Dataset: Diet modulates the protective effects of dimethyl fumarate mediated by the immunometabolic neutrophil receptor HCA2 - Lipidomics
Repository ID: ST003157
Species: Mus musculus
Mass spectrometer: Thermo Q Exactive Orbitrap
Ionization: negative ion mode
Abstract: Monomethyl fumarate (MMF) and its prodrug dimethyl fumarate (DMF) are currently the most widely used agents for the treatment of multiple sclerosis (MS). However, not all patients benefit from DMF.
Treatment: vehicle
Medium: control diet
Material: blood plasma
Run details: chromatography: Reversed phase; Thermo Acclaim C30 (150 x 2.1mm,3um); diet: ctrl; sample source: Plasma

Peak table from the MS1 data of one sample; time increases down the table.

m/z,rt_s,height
1347.608,942,7.2e4
1415.595,942,6.4e4
842.632,942,4.8e4
718.577,942,4.8e4
1004.728,942,3.7e4
1090.622,942,3.7e4
932.603,942,3.4e4
700.605,945,3.1e5
727.624,945,2.0e5
1007.671,945,1.9e5
637.592,945,1.5e5
752.563,945,1.3e5
1143.646,945,1.3e5
754.660,945,7.8e4
969.653,945,6.7e4
726.548,945,6.4e4
1039.727,945,5.1e4
654.583,945,5.0e4
778.621,945,4.6e4
703.608,945,4.6e4
885.715,945,4.0e4
1158.608,945,3.3e4
627.562,945,3.3e4
782.610,947,6.2e5
854.677,947,5.6e5
886.658,947,4.9e5
833.679,947,4.8e5
939.684,947,3.4e5
808.671,947,2.1e5
668.579,947,1.5e5
811.671,947,1.4e5
744.594,947,1.4e5
850.598,947,1.4e5
1075.659,947,1.4e5
1211.633,947,9.9e4
901.666,947,9.8e4
1036.757,947,9.3e4
954.646,947,8.7e4
970.731,947,7.8e4
1279.620,947,7.2e4
773.655,947,7.2e4
790.601,947,7.0e4
922.660,947,6.3e4
918.589,947,6.2e4
591.586,947,5.6e4
1022.634,947,5.3e4
986.575,947,5.1e4
1054.562,947,4.8e4
990.750,947,4.1e4
1104.741,947,4.0e4
924.675,947,3.8e4
1105.625,947,3.7e4
1173.613,947,3.5e4
826.637,947,2.9e4
592.887,947,2.8e4
678.608,949,4.6e5
812.667,949,3.0e5
632.601,949,2.7e5
695.598,949,1.3e5
692.623,949,9.5e4
892.646,949,9.2e4
646.617,949,5.7e4
466.939,949,4.5e4
1037.641,949,4.1e4
876.611,949,4.0e4
709.615,949,3.2e4
810.637,949,3.1e4
856.627,951,2.7e5
918.663,951,9.9e4
884.603,951,7.7e4
924.615,951,6.7e4
875.661,951,3.7e4
1020.580,951,3.3e4
816.616,952,3.7e5
701.608,952,3.3e5
1010.574,952,5.9e4
952.591,952,4.3e4
806.610,955,6.1e5
674.588,955,4.2e5
728.645,955,1.3e5
874.599,955,1.1e5
942.585,955,7.1e4
752.604,955,6.6e4
800.517,955,4.1e4
791.603,955,3.3e4
946.693,957,1.6e5
848.644,957,8.8e4
882.664,957,8.6e4
932.795,957,6.2e4
686.426,957,5.1e4
1013.678,957,4.1e4
408.907,957,2.9e4
877.704,958,4.2e5
652.590,958,2.8e5
958.685,958,2.4e5
794.608,958,2.1e5
606.584,958,1.9e5
880.668,958,1.8e5
1063.656,958,1.8e5
830.673,958,1.6e5
991.610,958,1.2e5
945.689,958,1.0e5
1026.674,958,1.0e5
1195.570,958,8.4e4
1539.570,958,7.9e4
1338.578,958,7.7e4
784.670,958,6.6e4
1263.556,958,6.3e4
642.561,958,5.8e4
1393.562,958,5.7e4
1331.545,958,5.4e4
1247.582,958,4.6e4
1607.561,958,4.5e4
1014.678,958,4.4e4
817.680,958,4.2e4
1221.823,958,4.2e4
1433.604,958,4.0e4
862.597,958,3.9e4
853.643,958,3.8e4
1201.593,958,3.7e4
1359.570,958,3.3e4
997.626,958,2.8e4
1253.602,961,6.1e5
1321.590,961,5.0e5
1389.577,961,3.3e5
868.690,961,2.3e5
1131.643,961,2.0e5
903.637,961,1.9e5
1850.312,961,1.9e5
1039.613,961,1.8e5
1525.553,961,1.8e5
1199.631,961,1.8e5
1646.354,961,1.8e5
1782.328,961,1.7e5
1107.600,961,1.6e5
995.668,961,1.6e5
1335.607,961,1.5e5
1267.618,961,1.5e5
1918.299,961,1.4e5
1714.339,961,1.4e5
862.668,961,1.3e5
836.653,961,1.2e5
1127.584,961,1.2e5
1986.287,961,1.2e5
889.706,961,1.2e5
1066.629,961,1.2e5
1134.616,961,1.2e5
1403.593,961,1.2e5
928.684,961,1.2e5
728.561,961,1.1e5
998.643,961,1.1e5
1059.596,961,1.1e5
1471.584,961,1.0e5
1593.540,961,1.0e5
2054.269,961,1.0e5
822.687,961,9.8e4
2122.259,961,9.5e4
930.655,961,9.3e4
1202.604,961,9.1e4
1447.535,961,8.1e4
957.691,961,7.6e4
796.624,961,7.4e4
1229.639,961,7.3e4
1406.566,961,7.1e4
696.617,961,6.7e4
1161.653,961,6.7e4
2190.250,961,6.6e4
1043.624,961,5.8e4
2259.235,961,5.8e4
1297.627,961,5.8e4
1474.554,961,5.7e4
1179.597,961,5.4e4
1467.520,961,5.2e4
840.615,961,5.2e4
1365.614,961,5.0e4
936.676,961,5.0e4
650.612,961,4.6e4
1277.572,961,4.4e4
1729.514,961,4.3e4
1006.627,961,4.2e4
786.601,961,4.0e4
971.780,961,4.0e4
2068.288,961,3.7e4
481.464,961,3.7e4
1257.588,961,3.6e4
1005.624,961,3.6e4
1584.514,961,3.5e4
1501.588,961,3.4e4
1349.619,961,3.2e4
1461.550,961,3.0e4
831.611,964,3.0e5
1457.564,964,2.5e5
866.631,964,2.1e5
971.624,964,1.8e5
1175.586,964,1.5e5
896.677,964,1.4e5
1311.561,964,1.3e5
1243.574,964,1.1e5
1379.549,964,1.0e5
1025.679,964,8.8e4
1270.588,964,8.1e4
1093.666,964,7.4e4
1515.523,964,6.9e4
869.648,964,6.8e4
845.746,964,6.3e4
1034.571,964,5.6e4
1111.608,964,5.2e4
694.636,964,4.7e4
1661.532,964,4.6e4
1399.535,964,4.4e4
975.636,964,4.4e4
541.464,966,7.0e4
648.367,966,3.2e4
858.640,967,9.6e4
658.396,967,4.8e4
714.458,967,3.4e4
668.622,969,8.4e4
1053.763,969,3.8e4
920.678,970,1.9e5
757.626,970,3.3e4
409.312,970,3.0e4
876.614,972,4.8e5
944.601,972,2.3e5
1012.589,972,1.9e5
1080.575,972,1.3e5
1148.564,972,1.2e5
730.578,972,1.1e5
1216.550,972,7.8e4
924.617,972,5.4e4
1352.522,972,4.9e4
838.598,972,4.2e4
959.577,972,3.3e4
1420.513,972,3.3e4
859.663,974,6.7e5
886.701,974,3.4e5
978.651,974,2.8e5
856.692,974,1.9e5
770.609,974,1.4e5
1090.854,974,1.0e5
1046.640,974,8.9e4
1284.537,974,6.3e4
960.564,974,5.8e4
992.662,974,5.0e4
1114.628,974,4.9e4
988.666,974,4.6e4
964.584,974,4.5e4
1104.576,974,4.4e4
896.597,974,4.3e4
1182.614,974,4.1e4
956.653,974,3.8e4
496.950,974,3.3e4
926.623,974,3.2e4
1376.523,974,2.8e4
874.703,976,7.1e5
828.697,976,4.4e5
678.607,976,3.0e5
632.601,976,2.0e5
942.690,976,1.5e5
864.674,976,1.3e5
900.612,976,1.2e5
693.549,976,1.1e5
872.682,976,9.9e4
894.664,976,9.1e4
924.676,976,8.7e4
668.579,976,8.6e4
695.597,976,8.2e4
1056.744,976,7.4e4
1010.677,976,6.1e4
892.570,976,4.5e4
670.576,976,4.0e4
892.695,976,3.5e4
756.594,979,4.4e5
824.582,979,9.8e4
968.601,979,7.1e4
2346.508,979,6.0e4
1036.589,979,5.8e4
1028.547,979,3.9e4
832.624,981,3.7e5
923.698,981,1.4e5
1510.941,981,6.8e4
512.802,981,3.6e4
784.626,982,2.0e5
852.614,982,4.5e4
782.835,982,4.4e4
990.681,982,4.1e4
1000.743,982,3.7e4
820.648,984,1.4e5
660.874,984,3.0e4
1058.670,984,2.7e4
723.597,985,4.5e5
922.694,985,2.2e5
791.584,985,2.1e5
927.560,985,8.3e4
698.634,985,6.8e4
995.547,985,6.5e4
1063.536,985,6.4e4
1078.560,985,5.9e4
1146.548,985,5.7e4
1131.522,985,4.2e4
1214.535,985,4.0e4
589.903,985,3.6e4
1267.500,985,3.2e4
732.594,987,2.8e5
874.599,987,1.8e5
859.573,987,1.2e5
942.586,987,9.1e4
1018.746,987,9.1e4
678.642,987,8.4e4
1010.573,987,7.8e4
800.582,987,7.3e4
682.639,987,5.2e4
384.936,987,5.1e4
1199.511,987,4.3e4
728.645,987,4.1e4
1282.521,987,3.4e4
1086.734,987,3.1e4
1106.590,987,2.9e4
868.570,987,2.9e4
698.875,987,2.8e4
633.115,987,2.8e4
654.606,987,2.8e4
834.641,989,5.2e5
847.664,989,2.4e5
806.878,989,7.9e4
724.648,989,6.2e4
510.883,989,6.0e4
874.867,989,5.7e4
714.846,989,5.6e4
942.854,989,4.6e4
1038.604,989,4.4e4
630.888,989,4.2e4
592.887,989,3.5e4
768.901,989,3.5e4
657.891,989,3.1e4
752.906,989,3.1e4
924.707,989,2.8e4
826.597,991,5.4e5
736.648,991,5.4e5
685.593,991,5.3e5
885.710,991,2.6e5
808.521,991,2.5e5
894.585,991,2.4e5
706.637,991,2.3e5
940.799,991,2.2e5
962.572,991,2.1e5
774.528,991,1.7e5
1030.560,991,1.5e5
774.560,991,1.4e5
1340.244,991,1.4e5
902.628,991,1.3e5
1098.547,991,1.2e5
1166.534,991,7.9e4
769.648,991,7.4e4
860.851,991,7.3e4
728.540,991,7.1e4
928.839,991,6.8e4
786.634,991,6.5e4
390.375,991,5.9e4
1032.742,991,5.6e4
953.697,991,5.6e4
1302.508,991,5.3e4
1163.755,991,5.3e4
970.615,991,5.2e4
996.824,991,5.2e4
700.913,991,3.6e4
1008.662,991,3.5e4
616.931,991,3.3e4
1064.813,991,3.0e4
519.151,991,2.8e4
725.880,991,2.8e4
791.539,993,5.8e5
781.510,993,4.0e5
826.679,993,3.2e5
847.694,993,2.3e5
830.594,993,1.9e5
729.546,993,1.2e5
900.670,993,1.1e5
940.672,993,8.4e4
1234.522,993,7.8e4
676.398,993,5.5e4
868.647,993,4.7e4
1021.685,993,4.4e4
1370.495,993,4.3e4
598.855,993,4.2e4
726.562,996,1.1e5
666.843,996,4.2e4
612.871,996,3.4e4
734.830,996,3.2e4
802.819,996,2.9e4
680.859,996,2.9e4
896.677,998,5.3e5
715.622,998,3.1e5
1032.652,998,5.0e4
850.822,998,3.9e4
537.902,998,3.8e4
728.862,998,3.6e4
741.866,998,3.0e4
766.863,998,2.9e4
688.603,999,5.4e5
782.608,999,2.7e5
